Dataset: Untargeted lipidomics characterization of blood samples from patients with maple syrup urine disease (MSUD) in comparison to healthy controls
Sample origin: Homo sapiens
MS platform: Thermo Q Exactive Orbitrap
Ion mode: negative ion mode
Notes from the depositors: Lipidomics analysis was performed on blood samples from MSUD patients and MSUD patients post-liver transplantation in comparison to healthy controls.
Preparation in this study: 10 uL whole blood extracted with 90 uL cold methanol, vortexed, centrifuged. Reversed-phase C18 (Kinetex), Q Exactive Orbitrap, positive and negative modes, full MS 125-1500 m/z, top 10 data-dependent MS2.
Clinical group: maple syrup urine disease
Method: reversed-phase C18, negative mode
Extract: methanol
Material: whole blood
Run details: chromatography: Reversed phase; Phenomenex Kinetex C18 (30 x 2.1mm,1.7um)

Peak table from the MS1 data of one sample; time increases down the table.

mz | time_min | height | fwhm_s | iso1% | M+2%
134.864 | 4.65 | 1.6e4 | 5 | - | -
706.636 | 4.65 | 1.5e4 | 9 | - | -
357.060 | 4.66 | 1.0e5 | 51 | - | -
359.057 | 4.66 | 3.9e4 | 48 | - | -
288.996 | 4.66 | 2.1e4 | 30 | - | -
161.913 | 4.66 | 1.8e4 | 7 | - | -
704.569 | 4.66 | 1.7e4 | 7 | - | -
384.079 | 4.67 | 2.7e4 | 32 | - | -
399.117 | 4.67 | 2.1e4 | 8 | - | -
363.252 | 4.67 | 2.0e4 | 7 | - | -
169.050 | 4.67 | 1.9e4 | 23 | - | -
299.099 | 4.67 | 1.8e4 | 13 | - | -
398.162 | 4.67 | 1.4e4 | 4 | - | -
407.188 | 4.68 | 1.0e5 | 41 | - | -
381.104 | 4.68 | 4.7e4 | 29 | - | -
418.974 | 4.68 | 3.0e4 | 25 | - | -
286.969 | 4.68 | 2.0e4 | 8 | - | -
343.140 | 4.68 | 2.0e4 | 11 | - | -
261.062 | 4.68 | 2.0e4 | 7 | - | -
229.072 | 4.68 | 1.9e4 | 10 | - | -
338.240 | 4.68 | 2.7e4 | 29 | - | -
219.087 | 4.68 | 2.2e4 | 34 | - | -
128.034 | 4.68 | 2.0e4 | 20 | - | -
193.854 | 4.68 | 1.8e4 | 10 | - | -
869.676 | 4.68 | 1.8e4 | 2 | - | -
189.076 | 4.68 | 1.8e4 | 10 | - | -
404.105 | 4.68 | 1.4e4 | 2 | - | -
377.086 | 4.69 | 4.1e4 | 5 | - | -
394.175 | 4.69 | 2.8e4 | 29 | - | -
519.150 | 4.69 | 1.7e4 | 14 | - | -
401.131 | 4.70 | 2.5e4 | 8 | - | -
166.834 | 4.70 | 1.7e4 | 7 | - | -
341.109 | 4.71 | 9.5e4 | 6 | - | -
192.958 | 4.71 | 8.7e4 | 5 | - | -
210.931 | 4.71 | 6.7e4 | 9 | - | -
176.980 | 4.71 | 6.4e4 | 6 | - | -
212.927 | 4.71 | 3.7e4 | 8 | - | -
202.987 | 4.71 | 3.3e4 | 4 | - | -
194.955 | 4.71 | 3.1e4 | 4 | - | -
204.000 | 4.71 | 2.7e4 | 8 | - | -
237.975 | 4.71 | 2.0e4 | 4 | - | -
191.983 | 4.71 | 1.8e4 | 3 | - | -
170.832 | 4.71 | 1.7e4 | 2 | - | -
215.033 | 4.71 | 1.4e4 | 3 | - | -
214.924 | 4.71 | 1.3e4 | 3 | - | -
146.965 | 4.71 | 1.8e5 | 6 | - | -
219.977 | 4.71 | 4.2e4 | 6 | - | -
178.978 | 4.71 | 3.5e4 | 6 | - | -
359.015 | 4.71 | 2.9e4 | 2 | - | -
243.953 | 4.71 | 2.8e4 | 7 | - | -
247.014 | 4.71 | 2.4e4 | 3 | - | -
171.014 | 4.71 | 1.9e4 | 2 | - | -
447.272 | 4.71 | 1.4e4 | 2 | - | -
137.023 | 4.71 | 1.1e4 | 12 | - | -
220.996 | 4.72 | 3.3e4 | 5 | - | -
211.058 | 4.72 | 3.2e4 | 6 | - | -
157.035 | 4.72 | 2.8e4 | 4 | - | -
240.969 | 4.72 | 2.7e4 | 8 | - | -
447.036 | 4.72 | 2.6e4 | 2 | - | -
187.009 | 4.72 | 2.5e4 | 4 | - | -
400.999 | 4.72 | 2.4e4 | 3 | - | -
343.038 | 4.72 | 2.3e4 | 3 | - | -
376.988 | 4.72 | 2.3e4 | 3 | - | -
271.941 | 4.72 | 2.2e4 | 4 | - | -
237.950 | 4.72 | 1.9e4 | 4 | - | -
318.995 | 4.72 | 1.8e4 | 3 | - | -
192.994 | 4.72 | 1.5e4 | 2 | - | -
274.962 | 4.72 | 1.4e4 | 2 | - | -
240.979 | 4.72 | 1.2e4 | 2 | - | -
283.029 | 4.73 | 1.7e5 | 4 | 18 | 18
299.007 | 4.73 | 1.2e5 | 4 | - | -
236.992 | 4.73 | 1.2e5 | 4 | 17 | 15
316.979 | 4.73 | 1.2e5 | 4 | - | -
143.990 | 4.73 | 7.1e4 | 4 | - | -
365.032 | 4.73 | 6.3e4 | 3 | - | -
381.010 | 4.73 | 6.3e4 | 3 | - | -
238.969 | 4.73 | 6.1e4 | 6 | - | -
318.975 | 4.73 | 4.0e4 | 3 | - | -
317.976 | 4.73 | 3.8e4 | 3 | - | -
174.001 | 4.73 | 3.0e4 | 4 | - | -
280.979 | 4.73 | 3.0e4 | 3 | - | -
463.013 | 4.73 | 2.8e4 | 3 | - | -
400.978 | 4.73 | 2.7e4 | 3 | - | -
403.086 | 4.73 | 2.2e4 | 5 | - | -
399.980 | 4.73 | 2.1e4 | 2 | - | -
419.240 | 4.73 | 2.1e4 | 3 | - | -
489.191 | 4.73 | 2.1e4 | 3 | - | -
320.972 | 4.73 | 1.9e4 | 2 | - | -
258.985 | 4.73 | 1.9e4 | 3 | - | -
299.044 | 4.73 | 1.7e4 | 4 | - | -
356.965 | 4.73 | 1.7e4 | 2 | - | -
209.079 | 4.73 | 1.5e4 | 4 | - | -
392.966 | 4.73 | 1.5e4 | 3 | - | -
313.115 | 4.73 | 1.4e4 | 2 | - | -
253.106 | 4.73 | 1.2e4 | 3 | - | -
225.994 | 4.73 | 1.2e4 | 2 | - | -
195.150 | 4.73 | 1.2e4 | 4 | - | -
158.981 | 4.73 | 1.1e4 | 3 | - | -
387.027 | 4.73 | 1.6e5 | 5 | 13 | -
156.980 | 4.73 | 7.1e4 | 10 | - | -
171.027 | 4.73 | 6.8e4 | 4 | - | -
398.983 | 4.73 | 6.8e4 | 3 | - | -
320.998 | 4.73 | 5.2e4 | 4 | - | -
362.982 | 4.73 | 3.8e4 | 3 | - | -
480.986 | 4.73 | 3.7e4 | 2 | - | -
127.000 | 4.73 | 2.9e4 | 3 | - | -
407.021 | 4.73 | 2.7e4 | 2 | - | -
198.975 | 4.73 | 2.1e4 | 3 | - | -
475.175 | 4.73 | 1.9e4 | 3 | - | -
144.027 | 4.73 | 1.7e4 | 3 | - | -
444.986 | 4.73 | 1.3e4 | 3 | - | -
174.954 | 4.73 | 1.2e4 | 3 | - | -
378.956 | 4.73 | 1.2e4 | 2 | - | -
305.060 | 4.74 | 5.8e4 | 3 | - | -
137.026 | 4.74 | 4.9e4 | 5 | - | -
345.016 | 4.74 | 4.8e4 | 2 | - | -
348.001 | 4.74 | 4.0e4 | 5 | - | -
325.017 | 4.74 | 3.7e4 | 2 | - | -
181.009 | 4.74 | 3.5e4 | 3 | - | -
263.013 | 4.74 | 3.0e4 | 2 | - | -
172.957 | 4.74 | 2.9e4 | 4 | - | -
387.063 | 4.74 | 2.4e4 | 2 | - | -
321.034 | 4.74 | 2.4e4 | 2 | - | -
154.947 | 4.74 | 2.2e4 | 3 | - | -
291.008 | 4.74 | 2.0e4 | 2 | - | -
306.077 | 4.74 | 1.8e4 | 3 | - | -
369.983 | 4.74 | 1.7e4 | 3 | - | -
427.020 | 4.74 | 1.7e4 | 3 | - | -
161.010 | 4.74 | 1.7e4 | 2 | - | -
779.580 | 4.74 | 1.6e4 | 7 | - | -
373.011 | 4.74 | 1.6e4 | 2 | - | -
167.032 | 4.74 | 1.4e4 | 2 | - | -
775.549 | 4.74 | 1.1e4 | 6 | - | -
875.715 | 4.74 | 1.1e4 | 3 | - | -
159.975 | 4.75 | 1.7e5 | 10 | 9 | -
200.945 | 4.75 | 1.2e5 | 3 | - | -
282.949 | 4.75 | 6.6e4 | 2 | - | -
238.892 | 4.75 | 3.5e4 | 3 | - | -
347.004 | 4.75 | 2.7e4 | 9 | - | -
176.983 | 4.75 | 2.7e4 | 3 | - | -
260.874 | 4.75 | 2.6e4 | 2 | - | -
344.959 | 4.75 | 9.6e3 | 13 | - | -
161.099 | 4.76 | 5.9e4 | 5 | - | -
728.561 | 4.77 | 1.6e4 | 7 | - | -
217.071 | 4.77 | 1.5e4 | 3 | - | -
215.056 | 4.77 | 1.1e4 | 3 | - | -
165.018 | 4.78 | 4.2e4 | 7 | - | -
276.875 | 4.78 | 3.8e4 | 4 | - | -
965.518 | 4.78 | 3.6e4 | 5 | 40 | -
174.933 | 4.78 | 3.4e4 | 6 | - | -
471.262 | 4.78 | 2.9e4 | 4 | 41 | -
131.034 | 4.78 | 2.4e4 | 15 | - | -
1138.118 | 4.78 | 2.2e4 | 2 | - | -
496.270 | 4.78 | 2.2e4 | 4 | - | -
1366.343 | 4.78 | 1.7e4 | 2 | - | -
714.509 | 4.78 | 1.7e4 | 7 | - | -
749.533 | 4.78 | 1.6e4 | 6 | - | -
745.559 | 4.78 | 1.3e4 | 5 | - | -
189.040 | 4.78 | 1.2e4 | 5 | - | -
469.246 | 4.78 | 1.2e4 | 6 | - | -
205.071 | 4.78 | 1.1e4 | 4 | - | -
247.083 | 4.78 | 1.0e4 | 7 | - | -
845.612 | 4.78 | 9.8e3 | 4 | 75 | -
191.055 | 4.78 | 9.2e3 | 3 | - | -
277.875 | 4.78 | 7.0e3 | 3 | - | -
482.255 | 4.78 | 1.6e5 | 4 | 59 | -
203.092 | 4.78 | 4.2e4 | 13 | - | -
198.897 | 4.78 | 3.9e4 | 5 | - | -
740.524 | 4.78 | 2.1e4 | 8 | - | -
200.892 | 4.78 | 2.0e4 | 3 | - | -
1138.285 | 4.78 | 2.0e4 | 3 | - | -
1365.943 | 4.78 | 1.9e4 | 2 | - | -
142.943 | 4.78 | 1.7e4 | 4 | - | -
378.242 | 4.78 | 1.7e4 | 8 | - | -
700.530 | 4.78 | 1.6e4 | 8 | - | -
139.022 | 4.78 | 1.5e4 | 4 | - | -
410.988 | 4.78 | 1.5e4 | 10 | - | -
161.081 | 4.78 | 1.5e4 | 11 | - | -
457.246 | 4.78 | 1.4e4 | 5 | - | -
967.530 | 4.78 | 1.4e4 | 4 | - | -
739.512 | 4.78 | 1.0e4 | 6 | - | -
183.138 | 4.78 | 9.6e3 | 13 | - | -
199.061 | 4.78 | 8.8e3 | 3 | - | -
247.119 | 4.78 | 8.6e3 | 3 | - | -
253.145 | 4.78 | 7.8e3 | 2 | - | -
220.083 | 4.78 | 7.0e3 | 8 | - | -
196.901 | 4.79 | 3.1e4 | 5 | - | -
752.557 | 4.79 | 2.2e4 | 6 | - | -
468.239 | 4.79 | 2.0e4 | 5 | 46 | -
777.564 | 4.79 | 1.5e4 | 7 | - | -
743.544 | 4.79 | 1.4e4 | 5 | - | -
762.506 | 4.79 | 1.3e4 | 4 | - | -
495.263 | 4.79 | 1.2e4 | 6 | - | -
248.080 | 4.79 | 1.2e4 | 4 | - | -
633.036 | 4.79 | 1.1e4 | 7 | - | -
195.138 | 4.79 | 1.1e4 | 13 | - | -
746.514 | 4.79 | 9.6e3 | 3 | - | -
522.238 | 4.80 | 4.7e4 | 4 | 60 | -
470.255 | 4.80 | 3.4e4 | 4 | 61 | -
1395.872 | 4.80 | 1.5e4 | 7 | 57 | -
456.240 | 4.80 | 1.5e4 | 4 | - | -
411.024 | 4.80 | 1.3e4 | 7 | - | -
510.238 | 4.80 | 1.3e4 | 6 | - | -
481.247 | 4.80 | 1.2e4 | 3 | 76 | -
315.254 | 4.80 | 1.1e4 | 12 | - | -
283.281 | 4.80 | 9.5e3 | 11 | - | -
869.677 | 4.80 | 8.7e3 | 3 | - | -
201.928 | 4.80 | 7.4e3 | 12 | - | -
1397.890 | 4.80 | 2.7e4 | 6 | 60 | 40
673.482 | 4.80 | 1.9e4 | 7 | 49 | -
842.592 | 4.80 | 1.1e4 | 4 | - | -
380.258 | 4.80 | 1.0e4 | 7 | - | -
726.545 | 4.80 | 9.9e3 | 5 | - | -
438.295 | 4.80 | 8.4e3 | 9 | - | -
137.034 | 4.80 | 8.2e3 | 3 | - | -
817.159 | 4.80 | 7.9e3 | 3 | - | -
281.232 | 4.80 | 7.1e3 | 7 | - | -
329.021 | 4.81 | 1.8e4 | 8 | - | -
885.550 | 4.81 | 1.8e4 | 5 | - | -
701.512 | 4.81 | 8.9e3 | 4 | - | -
279.217 | 4.81 | 8.5e3 | 10 | - | -
243.197 | 4.81 | 8.3e3 | 11 | - | -
808.515 | 4.82 | 3.2e4 | 6 | 44 | -
832.513 | 4.82 | 2.4e4 | 6 | 59 | -
671.467 | 4.82 | 2.0e4 | 7 | 39 | -
225.120 | 4.82 | 1.6e4 | 3 | - | -
282.245 | 4.82 | 1.0e4 | 12 | - | -
255.251 | 4.82 | 9.1e3 | 11 | - | -
834.530 | 4.82 | 1.5e5 | 6 | 55 | -
788.546 | 4.82 | 1.3e5 | 6 | 42 | 15
836.545 | 4.82 | 1.3e5 | 6 | 50 | -
247.018 | 4.82 | 2.5e4 | 9 | - | -
762.534 | 4.82 | 2.3e4 | 6 | 51 | -
255.247 | 4.82 | 2.2e4 | 5 | - | -
258.901 | 4.82 | 1.7e4 | 5 | - | -
247.054 | 4.82 | 1.1e4 | 8 | - | -
760.515 | 4.82 | 1.1e4 | 6 | - | -
267.197 | 4.82 | 9.1e3 | 6 | - | -
262.992 | 4.82 | 8.9e3 | 8 | - | -
632.173 | 4.82 | 8.7e3 | 3 | - | -
697.482 | 4.82 | 8.0e3 | 5 | - | -
239.165 | 4.82 | 7.8e3 | 6 | - | -
838.560 | 4.83 | 8.4e4 | 6 | 48 | 25
283.258 | 4.83 | 3.6e4 | 8 | - | -
201.859 | 4.83 | 1.4e4 | 8 | - | -
255.215 | 4.83 | 1.2e4 | 13 | - | -
339.327 | 4.83 | 8.8e3 | 8 | - | -
161.913 | 4.83 | 8.2e3 | 10 | - | -
313.053 | 4.83 | 7.2e3 | 3 | - | -
268.156 | 4.83 | 7.2e3 | 7 | - | -
200.858 | 4.84 | 5.7e4 | 8 | - | -
786.531 | 4.84 | 3.6e4 | 6 | 58 | -
699.497 | 4.84 | 1.6e4 | 6 | - | -
305.240 | 4.84 | 1.1e4 | 9 | - | -
824.546 | 4.84 | 1.1e4 | 7 | - | -
191.055 | 4.84 | 8.6e3 | 3 | - | -
139.075 | 4.84 | 7.9e3 | 5 | - | -
178.050 | 4.84 | 7.8e3 | 6 | - | -
695.467 | 4.84 | 7.5e3 | 3 | - | -
186.121 | 4.84 | 7.3e3 | 7 | - | -
283.155 | 4.84 | 6.7e3 | 3 | - | -
153.055 | 4.84 | 6.4e3 | 3 | - | -
136.047 | 4.84 | 5.2e3 | 4 | - | -
141.055 | 4.85 | 6.9e3 | 3 | - | -
199.061 | 4.86 | 5.6e3 | 4 | - | -
352.982 | 4.86 | 9.1e3 | 9 | - | -
272.231 | 4.87 | 6.7e3 | 5 | - | -
162.019 | 4.87 | 6.4e3 | 3 | - | -
744.141 | 4.88 | 6.3e3 | 6 | - | -
281.241 | 4.89 | 2.8e4 | 10 | - | -
461.291 | 4.89 | 7.0e3 | 3 | - | -
279.249 | 4.89 | 5.7e3 | 4 | - | -
158.089 | 4.90 | 8.1e3 | 5 | - | -
369.022 | 4.90 | 6.7e3 | 4 | - | -
260.976 | 4.90 | 6.3e3 | 5 | - | -
253.181 | 4.90 | 6.2e3 | 3 | - | -
196.097 | 4.92 | 6.3e3 | 2 | - | -
207.051 | 4.92 | 5.9e3 | 5 | - | -
237.916 | 4.92 | 7.7e3 | 7 | - | -
298.932 | 4.93 | 8.3e3 | 5 | - | -
234.158 | 4.93 | 6.4e3 | 5 | - | -
200.093 | 4.94 | 5.9e3 | 5 | - | -
339.327 | 4.94 | 9.5e3 | 3 | - | -
255.124 | 4.96 | 9.2e3 | 3 | - | -
